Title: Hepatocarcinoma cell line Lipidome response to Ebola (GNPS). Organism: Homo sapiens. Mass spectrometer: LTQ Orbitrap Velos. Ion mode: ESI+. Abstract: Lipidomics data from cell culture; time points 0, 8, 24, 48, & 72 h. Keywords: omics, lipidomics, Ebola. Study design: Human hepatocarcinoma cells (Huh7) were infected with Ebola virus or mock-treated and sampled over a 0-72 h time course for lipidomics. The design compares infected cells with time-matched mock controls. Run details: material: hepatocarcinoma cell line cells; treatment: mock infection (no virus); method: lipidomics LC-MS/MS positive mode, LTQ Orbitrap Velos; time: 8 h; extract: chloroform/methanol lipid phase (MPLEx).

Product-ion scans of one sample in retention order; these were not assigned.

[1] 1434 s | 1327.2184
mz:1189.1351, intensity:11;
mz:1190.3848, intensity:15;
mz:1191.2552, intensity:18;
mz:1221.1754, intensity:18;
mz:1239.9906, intensity:8;
mz:1278.6396, intensity:24;
mz:1279.2771, intensity:100;
mz:1292.7070, intensity:8;
mz:1295.1984, intensity:39;
mz:1311.3036, intensity:9

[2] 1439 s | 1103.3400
mz:163.0604, intensity:5;
mz:223.0638, intensity:9;
mz:237.0793, intensity:100;
mz:238.0800, intensity:37;
mz:239.0758, intensity:20;
mz:240.0758, intensity:3;
mz:311.0977, intensity:4

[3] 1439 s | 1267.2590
mz:925.0428, intensity:17;
mz:1128.2118, intensity:31;
mz:1160.3308, intensity:56;
mz:1178.9835, intensity:47;
mz:1215.7026, intensity:27;
mz:1216.3915, intensity:27;
mz:1218.0018, intensity:100;
mz:1231.5251, intensity:20;
mz:1232.3452, intensity:40;
mz:1249.0181, intensity:18

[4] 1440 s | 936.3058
mz:207.0341, intensity:5;
mz:237.0728, intensity:100;
mz:311.0795, intensity:13;
mz:355.0640, intensity:8;
mz:371.0626, intensity:10;
mz:385.0880, intensity:6;
mz:429.0667, intensity:7;
mz:445.1100, intensity:6;
mz:459.2111, intensity:5;
mz:607.1516, intensity:8

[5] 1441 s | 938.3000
mz:223.0639, intensity:6;
mz:237.0793, intensity:100;
mz:238.0799, intensity:24;
mz:239.0759, intensity:17;
mz:311.0984, intensity:4

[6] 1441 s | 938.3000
mz:237.0699, intensity:100;
mz:238.0836, intensity:29;
mz:239.0970, intensity:22;
mz:311.1293, intensity:14;
mz:312.2178, intensity:5;
mz:355.1351, intensity:5;
mz:356.2227, intensity:5;
mz:371.1591, intensity:8;
mz:385.2291, intensity:6;
mz:609.3514, intensity:6

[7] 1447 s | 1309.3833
mz:281.0751, intensity:18;
mz:355.0622, intensity:31;
mz:429.0869, intensity:44;
mz:1148.1718, intensity:19;
mz:1201.2599, intensity:19;
mz:1221.9584, intensity:85;
mz:1260.0532, intensity:25;
mz:1261.3040, intensity:100;
mz:1275.2883, intensity:30;
mz:1291.5173, intensity:17

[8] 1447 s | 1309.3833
mz:281.0712, intensity:31;
mz:355.1280, intensity:52;
mz:429.0302, intensity:49;
mz:430.1096, intensity:32;
mz:503.3676, intensity:33;
mz:1133.1500, intensity:23;
mz:1221.1296, intensity:88;
mz:1259.7333, intensity:91;
mz:1260.4757, intensity:100;
mz:1274.3391, intensity:40

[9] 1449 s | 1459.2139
mz:1235.2239, intensity:92;
mz:1249.1893, intensity:84;
mz:1284.0763, intensity:46;
mz:1323.0284, intensity:100;
mz:1336.6593, intensity:53;
mz:1337.2891, intensity:77;
mz:1372.1968, intensity:39;
mz:1411.1616, intensity:68;
mz:1425.2609, intensity:77;
mz:1427.3700, intensity:62

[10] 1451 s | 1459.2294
mz:1234.2744, intensity:10;
mz:1247.3806, intensity:10;
mz:1248.2466, intensity:30;
mz:1262.3918, intensity:11;
mz:1321.4315, intensity:8;
mz:1322.2490, intensity:28;
mz:1336.1512, intensity:100;
mz:1352.1770, intensity:15;
mz:1410.2379, intensity:27;
mz:1424.2412, intensity:31

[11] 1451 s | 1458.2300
mz:1159.0242, intensity:10;
mz:1233.0042, intensity:14;
mz:1246.9971, intensity:37;
mz:1321.0482, intensity:31;
mz:1335.0872, intensity:100;
mz:1351.2472, intensity:21;
mz:1409.1465, intensity:29;
mz:1423.0895, intensity:31;
mz:1425.1647, intensity:7;
mz:1440.9740, intensity:10

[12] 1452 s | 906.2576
mz:149.0450, intensity:45;
mz:221.0845, intensity:67;
mz:225.0432, intensity:40;
mz:281.0513, intensity:46;
mz:285.0099, intensity:29;
mz:299.0620, intensity:40;
mz:341.0180, intensity:72;
mz:355.0704, intensity:100;
mz:359.0288, intensity:69;
mz:429.0887, intensity:33

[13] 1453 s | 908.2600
mz:149.0448, intensity:74;
mz:221.0844, intensity:93;
mz:225.0430, intensity:56;
mz:281.0513, intensity:58;
mz:299.0619, intensity:49;
mz:341.0176, intensity:76;
mz:355.0702, intensity:100;
mz:356.0705, intensity:44;
mz:357.0678, intensity:52;
mz:359.0286, intensity:77

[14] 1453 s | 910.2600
mz:149.0449, intensity:89;
mz:221.0844, intensity:96;
mz:225.0431, intensity:60;
mz:341.0179, intensity:52;
mz:343.0155, intensity:72;
mz:355.0706, intensity:76;
mz:356.0710, intensity:60;
mz:357.0679, intensity:100;
mz:359.0308, intensity:45;
mz:361.0264, intensity:70

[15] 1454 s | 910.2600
mz:343.0649, intensity:19;
mz:355.0903, intensity:34;
mz:356.1023, intensity:32;
mz:357.1222, intensity:45;
mz:358.1304, intensity:18;
mz:429.1881, intensity:49;
mz:430.1612, intensity:57;
mz:431.1652, intensity:100;
mz:432.1282, intensity:52;
mz:433.1190, intensity:28

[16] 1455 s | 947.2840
mz:516.4421, intensity:31;
mz:556.3220, intensity:48;
mz:559.2635, intensity:31;
mz:622.6017, intensity:31;
mz:902.8732, intensity:100;
mz:905.9029, intensity:62;
mz:908.8351, intensity:60;
mz:920.8002, intensity:35;
mz:922.7997, intensity:32;
mz:927.5565, intensity:36

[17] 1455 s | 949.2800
mz:429.2821, intensity:15;
mz:589.4490, intensity:12;
mz:615.6026, intensity:23;
mz:818.7469, intensity:15;
mz:864.0256, intensity:100;
mz:864.9241, intensity:24;
mz:888.8336, intensity:15;
mz:907.8694, intensity:20;
mz:931.9542, intensity:30;
mz:933.1158, intensity:29

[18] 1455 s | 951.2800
mz:863.0923, intensity:97;
mz:864.0798, intensity:55;
mz:865.8607, intensity:61;
mz:866.9415, intensity:60;
mz:892.9141, intensity:42;
mz:915.3449, intensity:39;
mz:916.0082, intensity:30;
mz:916.8146, intensity:31;
mz:933.5828, intensity:43;
mz:934.9291, intensity:100

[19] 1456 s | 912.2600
mz:149.0457, intensity:80;
mz:221.0849, intensity:83;
mz:223.0805, intensity:58;
mz:225.0436, intensity:62;
mz:283.0488, intensity:49;
mz:343.0168, intensity:85;
mz:357.0664, intensity:100;
mz:358.0682, intensity:63;
mz:359.0637, intensity:78;
mz:361.0252, intensity:90

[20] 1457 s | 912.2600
mz:356.0992, intensity:32;
mz:357.0703, intensity:63;
mz:358.0982, intensity:41;
mz:359.0721, intensity:35;
mz:429.1149, intensity:24;
mz:430.1106, intensity:44;
mz:431.1258, intensity:100;
mz:432.0789, intensity:89;
mz:433.0694, intensity:84;
mz:434.0758, intensity:32

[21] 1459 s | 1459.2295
mz:1162.0653, intensity:40;
mz:1236.3643, intensity:51;
mz:1249.1477, intensity:47;
mz:1250.2615, intensity:99;
mz:1323.2642, intensity:44;
mz:1324.1968, intensity:69;
mz:1337.2985, intensity:44;
mz:1338.2565, intensity:100;
mz:1412.4185, intensity:70;
mz:1444.3409, intensity:57

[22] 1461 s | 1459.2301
mz:1160.0869, intensity:17;
mz:1234.1592, intensity:19;
mz:1248.1509, intensity:39;
mz:1262.2094, intensity:11;
mz:1321.3765, intensity:16;
mz:1322.2023, intensity:45;
mz:1335.3755, intensity:27;
mz:1336.2095, intensity:100;
mz:1351.9910, intensity:31;
mz:1410.1809, intensity:48

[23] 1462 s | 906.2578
mz:149.0448, intensity:46;
mz:221.0842, intensity:64;
mz:225.0429, intensity:39;
mz:281.0511, intensity:44;
mz:285.0097, intensity:30;
mz:299.0616, intensity:42;
mz:341.0175, intensity:70;
mz:355.0700, intensity:100;
mz:359.0285, intensity:72;
mz:429.0883, intensity:29

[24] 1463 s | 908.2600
mz:149.0448, intensity:71;
mz:221.0842, intensity:90;
mz:225.0429, intensity:61;
mz:281.0508, intensity:55;
mz:299.0617, intensity:47;
mz:341.0173, intensity:72;
mz:343.0157, intensity:49;
mz:355.0697, intensity:100;
mz:357.0684, intensity:55;
mz:359.0288, intensity:69

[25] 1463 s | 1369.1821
mz:849.6218, intensity:4;
mz:1087.1858, intensity:4;
mz:1161.1125, intensity:9;
mz:1175.3000, intensity:4;
mz:1248.1567, intensity:9;
mz:1249.1245, intensity:44;
mz:1335.6489, intensity:4;
mz:1336.5936, intensity:21;
mz:1337.2216, intensity:100;
mz:1353.1705, intensity:10

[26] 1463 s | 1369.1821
mz:1160.1176, intensity:8;
mz:1174.2383, intensity:7;
mz:1247.3506, intensity:6;
mz:1248.1920, intensity:43;
mz:1335.0874, intensity:10;
mz:1336.1654, intensity:100;
mz:1352.1562, intensity:12

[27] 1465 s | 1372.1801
mz:850.7283, intensity:4;
mz:1163.1396, intensity:8;
mz:1177.1681, intensity:5;
mz:1249.4740, intensity:4;
mz:1250.3923, intensity:10;
mz:1251.1908, intensity:35;
mz:1265.3068, intensity:4;
mz:1338.3662, intensity:19;
mz:1339.2162, intensity:100;
mz:1355.0411, intensity:6

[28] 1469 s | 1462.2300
mz:1162.2168, intensity:37;
mz:1236.3573, intensity:60;
mz:1237.2986, intensity:52;
mz:1251.2225, intensity:65;
mz:1324.5972, intensity:58;
mz:1325.2046, intensity:90;
mz:1339.2866, intensity:54;
mz:1413.4146, intensity:77;
mz:1426.9695, intensity:34;
mz:1427.5808, intensity:100

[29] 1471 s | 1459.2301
mz:1147.1312, intensity:21;
mz:1179.9342, intensity:19;
mz:1235.3521, intensity:45;
mz:1248.4268, intensity:35;
mz:1249.3164, intensity:48;
mz:1323.0690, intensity:63;
mz:1337.3724, intensity:100;
mz:1411.3368, intensity:99;
mz:1425.0696, intensity:81;
mz:1427.3867, intensity:33

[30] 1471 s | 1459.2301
mz:1160.0854, intensity:11;
mz:1234.1265, intensity:21;
mz:1247.2802, intensity:13;
mz:1248.2128, intensity:41;
mz:1322.2308, intensity:40;
mz:1335.2573, intensity:14;
mz:1336.1637, intensity:100;
mz:1352.1791, intensity:23;
mz:1410.2169, intensity:28;
mz:1424.1735, intensity:37
